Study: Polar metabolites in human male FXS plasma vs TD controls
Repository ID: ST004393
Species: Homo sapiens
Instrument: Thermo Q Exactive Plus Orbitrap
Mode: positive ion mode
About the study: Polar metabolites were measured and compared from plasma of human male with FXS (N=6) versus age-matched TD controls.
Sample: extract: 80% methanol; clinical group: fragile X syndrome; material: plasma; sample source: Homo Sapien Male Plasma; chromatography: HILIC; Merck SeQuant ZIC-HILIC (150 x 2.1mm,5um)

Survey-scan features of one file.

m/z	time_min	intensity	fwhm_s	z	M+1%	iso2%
369.351	2.00	2.4e5	18	-	-	-
727.575	2.00	2.1e5	17	-	-	-
281.101	2.00	1.5e5	7	-	-	-
167.106	2.00	1.5e5	16	-	-	-
485.383	2.00	1.4e5	7	-	-	-
809.650	2.00	1.3e5	13	-	-	-
147.065	2.00	1.2e5	9	-	-	-
592.468	2.00	9.7e4	10	-	-	-
129.055	2.00	9.3e4	11	-	-	-
316.211	2.02	3.2e5	10	-	-	-
159.065	2.02	3.2e5	9	-	-	-
78.174	2.02	2.4e5	7	-	-	-
209.059	2.02	2.3e5	9	-	-	-
369.169	2.02	1.6e5	6	-	-	-
113.060	2.02	1.4e5	11	-	-	-
119.049	2.02	1.3e5	7	-	-	-
228.195	2.05	5.0e5	18	-	-	-
249.184	2.05	4.2e5	14	-	-	-
255.159	2.05	2.6e5	9	-	-	-
401.159	2.05	2.5e5	13	-	-	-
111.081	2.05	1.9e5	18	-	-	-
232.136	2.05	1.9e5	10	-	-	-
283.117	2.05	1.8e5	10	-	-	-
267.195	2.05	1.7e5	11	-	-	-
77.951	2.05	1.5e5	13	-	-	-
99.044	2.05	1.2e5	11	-	-	-
372.318	2.05	9.8e4	11	-	-	-
78.286	2.05	9.0e4	6	-	-	-
98.984	2.07	4.1e5	28	-	-	-
218.121	2.07	3.4e5	7	-	-	-
123.080	2.07	3.4e5	23	-	-	-
442.160	2.07	3.3e5	11	-	-	-
183.078	2.07	2.9e5	9	-	-	-
172.169	2.07	2.1e5	10	-	-	-
312.159	2.07	1.7e5	9	-	-	-
717.590	2.07	1.5e5	23	-	-	-
431.315	2.07	1.5e5	9	-	-	-
332.279	2.07	1.3e5	9	-	-	-
757.620	2.09	3.1e5	24	-	-	-
97.065	2.09	2.6e5	21	-	-	-
78.175	2.09	2.6e5	11	-	-	-
334.067	2.09	2.4e5	13	-	-	-
673.528	2.09	2.4e5	11	-	-	-
528.308	2.09	2.3e5	9	-	-	-
796.524	2.09	2.1e5	18	-	-	-
492.477	2.09	1.7e5	30	-	-	-
552.402	2.09	1.6e5	10	-	-	-
141.091	2.09	1.6e5	10	-	-	-
403.175	2.09	1.5e5	6	-	-	-
365.206	2.09	1.1e5	11	-	-	-
420.201	2.09	9.3e4	9	-	-	-
550.387	2.12	4.4e5	10	1	29	-
572.371	2.12	4.4e5	9	1	35	-
759.633	2.12	3.0e5	30	-	-	-
518.493	2.12	2.7e5	11	-	-	-
428.373	2.12	2.4e5	9	-	-	-
218.154	2.12	2.1e5	10	-	-	-
566.321	2.12	1.6e5	18	-	-	-
647.511	2.12	1.4e5	9	-	-	-
167.081	2.12	1.1e5	7	-	-	-
536.371	2.12	9.6e4	11	-	-	-
466.329	2.12	9.4e4	14	-	-	-
548.370	2.14	3.7e5	14	-	-	-
538.386	2.14	1.9e5	11	-	-	-
562.326	2.14	1.3e5	30	-	-	-
269.100	2.14	9.9e4	20	-	-	-
398.325	2.16	1.5e5	9	-	-	-
130.084	2.16	1.4e5	21	-	-	-
84.507	2.16	1.3e5	28	-	-	-
775.601	2.16	1.3e5	23	-	-	-
476.277	2.16	1.2e5	11	-	-	-
336.201	2.16	7.9e4	11	-	-	-
506.360	2.19	3.2e5	14	-	-	-
732.607	2.19	2.5e5	26	-	-	-
140.011	2.19	2.1e5	16	-	-	-
502.330	2.19	1.6e5	10	-	-	-
400.342	2.21	4.5e5	13	-	-	-
124.084	2.21	4.4e5	13	-	-	-
478.327	2.21	3.9e5	11	1	37	-
583.254	2.21	2.2e5	21	-	-	-
799.668	2.21	2.2e5	28	1	60	-
438.297	2.21	1.3e5	13	-	-	-
124.334	2.21	1.2e5	7	-	-	-
184.065	2.21	9.9e4	8	-	-	-
991.670	2.23	3.4e5	10	1	75	-
558.295	2.23	3.0e5	11	-	-	-
272.258	2.23	2.1e5	11	-	-	-
274.274	2.23	2.0e5	16	-	-	-
507.366	2.23	1.8e5	26	-	-	-
504.342	2.23	1.6e5	8	-	-	-
598.316	2.23	1.5e5	13	-	-	-
801.682	2.23	1.5e5	36	-	-	-
372.309	2.23	1.0e5	6	-	-	-
371.326	2.26	4.1e5	10	-	-	-
574.317	2.26	3.1e5	14	-	-	-
476.307	2.26	2.8e5	7	-	-	-
360.201	2.26	2.0e5	7	-	-	-
370.295	2.28	4.4e5	10	1	21	-
86.952	2.28	2.5e5	11	-	-	-
540.366	2.28	2.4e5	13	-	-	-
464.217	2.28	2.2e5	11	-	-	-
190.089	2.28	2.0e5	7	-	-	-
279.170	2.28	1.4e5	9	-	-	-
519.496	2.28	1.3e5	20	-	-	-
171.138	2.28	8.2e4	16	-	-	-
344.279	2.31	4.7e5	10	1	24	-
388.253	2.31	4.2e5	10	-	-	-
301.284	2.31	4.0e5	10	-	-	-
432.280	2.31	3.6e5	11	-	-	-
368.279	2.31	3.4e5	11	1	31	-
787.663	2.31	3.1e5	34	1	55	-
165.031	2.31	1.6e5	7	-	-	-
107.061	2.31	1.1e5	14	-	-	-
240.232	2.33	3.8e5	9	-	-	-
127.050	2.33	2.9e5	7	-	-	-
356.279	2.33	2.5e5	10	-	-	-
633.254	2.33	2.3e5	9	1	47	-
815.695	2.33	1.9e5	39	-	-	-
597.364	2.33	1.9e5	9	-	-	-
304.248	2.33	1.9e5	13	-	-	-
595.348	2.33	1.8e5	7	-	-	-
200.184	2.33	1.4e5	138	-	-	-
495.379	2.33	1.0e5	7	-	-	-
417.154	2.35	2.2e5	10	-	-	-
363.216	2.35	1.6e5	10	-	-	-
327.201	2.35	1.5e5	6	-	-	-
211.180	2.35	1.3e5	90	-	-	-
307.201	2.35	1.2e5	7	-	-	-
183.102	2.35	1.0e5	19	-	-	-
412.305	2.35	7.5e4	6	-	-	-
215.139	2.38	4.5e5	7	-	-	-
271.165	2.38	3.9e5	7	-	-	-
340.248	2.38	2.7e5	7	-	-	-
212.164	2.38	2.6e5	7	-	-	-
245.186	2.38	2.5e5	10	-	-	-
458.347	2.38	2.0e5	7	-	-	-
330.263	2.38	1.5e5	6	-	-	-
197.128	2.38	1.2e5	17	-	-	-
153.127	2.38	9.4e4	10	-	-	-
168.066	2.38	7.9e4	42	-	-	-
163.112	2.38	6.4e4	13	-	-	-
299.139	2.40	5.0e5	14	1	27	-
283.175	2.40	4.6e5	7	-	-	-
184.060	2.40	4.0e5	9	-	-	-
463.232	2.40	4.0e5	6	-	-	-
300.201	2.40	3.9e5	7	-	-	-
521.512	2.40	3.1e5	23	-	-	-
156.138	2.40	2.7e5	11	-	-	-
221.170	2.40	2.7e5	13	-	-	-
796.524	2.40	1.8e5	23	-	-	-
352.165	2.40	1.5e5	10	-	-	-
135.117	2.40	1.4e5	10	-	-	-
199.108	2.40	1.4e5	98	-	-	-
386.289	2.40	1.3e5	7	-	-	-
313.175	2.40	1.2e5	17	-	-	-
366.336	2.40	1.2e5	30	-	-	-
383.217	2.40	1.2e5	59	-	-	-
161.096	2.40	1.0e5	66	-	-	-
274.164	2.40	9.6e4	7	-	-	-
534.316	2.40	9.3e4	10	-	-	-
205.097	2.40	9.3e4	14	-	-	-
472.303	2.40	8.4e4	7	-	-	-
536.334	2.40	6.7e4	13	-	-	-
302.232	2.42	4.9e5	6	-	-	-
110.060	2.42	4.7e5	13	-	-	-
194.081	2.42	4.7e5	9	-	-	-
466.316	2.42	4.5e5	6	-	-	-
380.255	2.42	4.4e5	7	-	-	-
601.265	2.42	3.1e5	7	-	-	-
306.263	2.42	2.8e5	10	-	-	-
338.232	2.42	2.4e5	9	-	-	-
231.170	2.42	2.4e5	7	-	-	-
358.258	2.42	2.3e5	7	-	-	-
476.191	2.42	2.1e5	6	-	-	-
489.180	2.42	2.1e5	6	-	-	-
448.305	2.42	2.1e5	7	-	-	-
180.102	2.42	1.9e5	11	-	-	-
257.149	2.42	1.9e5	9	-	-	-
202.086	2.42	1.8e5	4	-	-	-
378.240	2.42	1.7e5	6	-	-	-
301.118	2.42	1.5e5	9	-	-	-
365.206	2.42	1.3e5	55	-	-	-
192.159	2.42	1.2e5	7	-	-	-
196.085	2.42	1.2e5	9	-	-	-
400.243	2.42	1.1e5	27	-	-	-
140.107	2.42	8.7e4	10	-	-	-
185.201	2.42	8.0e4	10	-	-	-
111.044	2.42	7.7e4	27	-	-	-
725.556	2.42	7.2e4	20	-	-	-
174.149	2.42	6.5e4	9	-	-	-
300.216	2.45	3.6e5	7	-	-	-
331.165	2.45	1.9e5	7	-	-	-
125.107	2.47	3.2e5	17	-	-	-
332.243	2.47	2.1e5	10	-	-	-
204.138	2.47	2.0e5	30	-	-	-
402.212	2.47	1.8e5	7	-	-	-
797.528	2.47	7.9e4	11	-	-	-
576.571	2.47	7.0e4	24	-	-	-
172.133	2.47	6.8e4	49	-	-	-
342.336	2.50	2.1e5	55	-	-	-
143.118	2.50	1.7e5	14	-	-	-
194.092	2.50	1.5e5	16	-	-	-
189.113	2.50	6.2e4	7	-	-	-
192.138	2.52	3.5e5	32	1	16	-
190.107	2.52	2.4e5	136	-	-	-
136.021	2.52	1.5e5	125	-	-	-
116.143	2.52	9.9e4	33	-	-	-
155.154	2.52	9.3e4	125	-	-	-
602.586	2.52	9.2e4	23	-	-	-
119.085	2.52	9.2e4	19	-	-	-
820.524	2.52	8.8e4	20	-	-	-
222.112	2.52	8.5e4	32	-	-	-
217.999	2.52	6.3e4	7	-	-	-
339.373	2.52	5.9e4	20	-	-	-
212.118	2.54	3.6e5	80	-	-	-
155.118	2.54	2.5e5	19	-	-	-
604.602	2.54	1.3e5	34	-	-	-
131.162	2.54	1.2e5	36	-	-	-
96.081	2.54	1.2e5	11	-	-	-
278.247	2.54	1.0e5	17	-	-	-
156.102	2.54	9.7e4	37	-	-	-
274.201	2.54	7.9e4	16	-	-	-
206.154	2.54	7.6e4	9	-	-	-
798.537	2.54	7.4e4	11	-	-	-
228.123	2.54	6.8e4	10	-	-	-
202.108	2.54	5.7e4	11	-	-	-
175.108	2.54	4.9e4	19	-	-	-
126.103	2.57	3.7e5	57	-	-	-
630.617	2.57	1.7e5	33	1	58	-
272.185	2.57	1.5e5	26	-	-	-
112.076	2.57	9.0e4	131	-	-	-
118.091	2.57	8.8e4	24	-	-	-
71.074	2.57	8.5e4	40	-	-	-
333.168	2.57	8.2e4	30	-	-	-
72.045	2.57	7.5e4	122	-	-	-
223.107	2.57	7.4e4	23	-	-	-
208.108	2.57	7.4e4	17	-	-	-
167.118	2.57	6.7e4	111	-	-	-
114.088	2.59	1.0e5	6	-	-	-
212.105	2.59	5.5e4	29	-	-	-
161.128	2.59	5.1e4	14	-	-	-
269.100	2.62	8.3e4	125	-	-	-
140.069	2.62	5.9e4	13	-	-	-
198.079	2.64	2.1e5	132	-	-	-
190.053	2.64	1.0e5	20	-	-	-
181.026	2.64	1.0e5	9	-	-	-
154.086	2.64	9.3e4	42	-	-	-
191.997	2.64	7.6e4	10	-	-	-
632.632	2.64	6.2e4	19	-	-	-
246.206	2.64	6.2e4	10	-	-	-
89.079	2.66	2.5e5	129	-	-	-
227.175	2.66	8.9e4	24	-	-	-
242.284	2.66	5.8e4	27	-	-	-
169.097	2.69	2.1e5	195	-	-	-
138.091	2.69	2.0e5	16	-	-	-
172.097	2.69	1.1e5	33	-	-	-
139.123	2.69	5.4e4	13	-	-	-
154.072	2.71	8.1e4	9	-	-	-
133.076	2.71	7.7e4	19	-	-	-
142.105	2.71	4.7e4	13	-	-	-
206.154	2.74	6.2e4	14	-	-	-
168.102	2.74	5.3e4	22	-	-	-
163.112	2.76	8.1e4	116	-	-	-
171.138	2.76	6.0e4	19	-	-	-
234.185	2.76	5.1e4	20	-	-	-
203.054	2.78	1.1e5	12	-	-	-
166.032	2.78	8.0e4	20	-	-	-
123.080	2.78	6.5e4	23	-	-	-
168.149	2.78	4.1e4	12	-	-	-
332.331	2.81	1.1e5	26	-	-	-
168.123	2.81	8.2e4	13	-	-	-
196.097	2.81	7.8e4	13	-	-	-
162.077	2.81	5.7e4	23	-	-	-
156.077	2.81	5.4e4	19	-	-	-
284.185	2.81	5.2e4	24	-	-	-
183.113	2.83	1.8e5	29	-	-	-
89.060	2.83	1.5e5	17	-	-	-
164.082	2.83	5.3e4	20	-	-	-
222.149	2.83	4.9e4	12	-	-	-
822.751	2.83	4.8e4	19	-	-	-
208.022	2.83	4.5e4	19	-	-	-
820.736	2.83	4.4e4	16	-	-	-
206.138	2.86	3.0e5	17	-	-	-
129.066	2.86	2.0e5	125	-	-	-
170.096	2.86	9.2e4	141	-	-	-
119.085	2.86	8.3e4	9	-	-	-
193.154	2.86	5.9e4	17	-	-	-
129.055	2.86	5.7e4	32	-	-	-
100.051	2.86	4.6e4	12	-	-	-
312.362	2.86	4.3e4	14	-	-	-
259.190	2.86	4.2e4	12	-	-	-
235.080	2.88	9.1e4	76	-	-	-
166.040	2.88	6.1e4	23	-	-	-
103.123	2.88	5.6e4	14	-	-	-
248.077	2.88	5.4e4	20	-	-	-
245.100	2.88	4.6e4	13	-	-	-
133.079	2.88	4.5e4	12	-	-	-
725.555	2.88	4.2e4	14	-	-	-
215.157	2.90	4.5e4	17	-	-	-
171.185	2.93	1.4e5	29	-	-	-
190.017	2.93	1.2e5	10	-	-	-
130.097	2.93	6.5e4	16	-	-	-
175.086	2.93	4.7e4	22	-	-	-
180.065	2.95	2.8e5	23	-	-	-
296.044	2.95	7.3e4	13	-	-	-
140.070	2.95	7.1e4	12	-	-	-
128.090	2.95	5.6e4	12	-	-	-
341.061	2.95	4.8e4	13	-	-	-
794.721	2.95	4.7e4	12	-	-	-
576.571	2.95	4.4e4	7	-	-	-
153.077	2.95	4.2e4	13	-	-	-
266.121	2.98	3.6e5	36	-	-	-
221.017	2.98	1.1e5	19	-	-	-
206.067	2.98	3.8e4	10	-	-	-
105.034	3.00	2.8e5	26	-	-	-
207.017	3.00	7.5e4	101	-	-	-
208.154	3.00	7.3e4	20	-	-	-
199.096	3.00	7.3e4	33	-	-	-
224.029	3.00	5.1e4	19	-	-	-
201.160	3.00	4.2e4	7	-	-	-
127.050	3.02	1.7e5	7	-	-	-
546.488	3.02	1.1e5	102	-	-	-
147.076	3.02	7.1e4	42	-	-	-
200.058	3.02	5.7e4	22	-	-	-
165.066	3.05	5.2e4	42	-	-	-
186.076	3.05	4.8e4	17	-	-	-
663.453	3.05	3.9e4	14	-	-	-
130.050	3.07	3.7e5	39	-	-	-
260.185	3.07	2.9e5	40	1	16	-
178.114	3.07	1.7e5	35	-	-	-
248.091	3.07	1.2e5	33	-	-	-
146.060	3.07	4.3e4	12	-	-	-
190.050	3.10	2.2e5	29	-	-	-
303.074	3.10	1.0e5	35	-	-	-
89.071	3.10	8.7e4	124	-	-	-
304.299	3.10	7.1e4	32	-	-	-
310.176	3.10	6.8e4	30	-	-	-
103.087	3.10	6.4e4	68	-	-	-
632.633	3.10	4.6e4	13	-	-	-
152.070	3.12	1.9e5	56	-	-	-
122.086	3.12	9.0e4	27	-	-	-
212.139	3.12	5.2e4	27	-	-	-
178.108	3.12	5.2e4	24	-	-	-
206.154	3.12	5.0e4	26	-	-	-
136.076	3.17	1.1e5	30	-	-	-
174.112	3.17	8.5e4	59	-	-	-
119.060	3.17	7.2e4	69	-	-	-
259.190	3.17	4.2e4	7	-	-	-
220.108	3.19	9.0e4	27	-	-	-
183.077	3.19	6.4e4	39	-	-	-
182.081	3.19	6.0e4	58	-	-	-
168.076	3.19	5.2e4	13	-	-	-
139.098	3.19	4.7e4	30	-	-	-
178.115	3.22	2.1e5	22	-	-	-
122.077	3.22	8.3e4	111	-	-	-
130.097	3.22	5.4e4	29	-	-	-
121.076	3.22	4.7e4	30	-	-	-
136.039	3.24	2.2e5	14	-	-	-
177.066	3.24	2.2e5	16	-	-	-
247.107	3.24	1.1e5	36	-	-	-
144.113	3.24	9.5e4	122	-	-	-
250.093	3.26	4.8e5	32	-	-	-
154.050	3.26	4.5e5	14	-	-	-
150.058	3.26	2.4e5	16	-	-	-
118.082	3.26	1.0e5	98	-	-	-
182.048	3.26	1.0e5	19	-	-	-
198.124	3.26	9.3e4	129	-	-	-
176.118	3.26	8.6e4	47	-	-	-
190.086	3.26	8.4e4	22	-	-	-
178.146	3.26	7.7e4	35	-	-	-
333.168	3.26	7.7e4	33	-	-	-
632.633	3.26	6.7e4	16	-	-	-
221.092	3.26	6.5e4	29	-	-	-
82.066	3.26	6.0e4	39	-	-	-
154.072	3.26	5.8e4	9	-	-	-
428.275	3.26	5.5e4	12	-	-	-
177.114	3.26	4.8e4	14	-	-	-
215.157	3.26	4.8e4	27	-	-	-
119.049	3.29	2.8e5	62	-	-	-
178.115	3.29	2.7e5	42	-	-	-
304.211	3.29	1.9e5	40	-	-	-
150.128	3.29	1.7e5	43	-	-	-
235.119	3.29	1.6e5	19	-	-	-
189.113	3.29	9.2e4	30	-	-	-
115.050	3.29	8.8e4	37	-	-	-
97.040	3.29	8.1e4	45	-	-	-
142.123	3.29	7.7e4	27	-	-	-
108.045	3.29	7.7e4	32	-	-	-
188.128	3.29	6.8e4	50	-	-	-
130.065	3.29	6.7e4	19	-	-	-
118.083	3.29	6.5e4	14	-	-	-
174.076	3.29	6.1e4	24	-	-	-
402.212	3.29	6.0e4	30	-	-	-
158.118	3.29	5.4e4	20	-	-	-
213.094	3.29	5.1e4	7	-	-	-
75.056	3.29	4.8e4	29	-	-	-
547.491	3.29	4.3e4	20	-	-	-
148.043	3.31	3.1e5	20	-	-	-
167.093	3.31	1.7e5	19	-	-	-
122.086	3.31	9.8e4	16	-	-	-
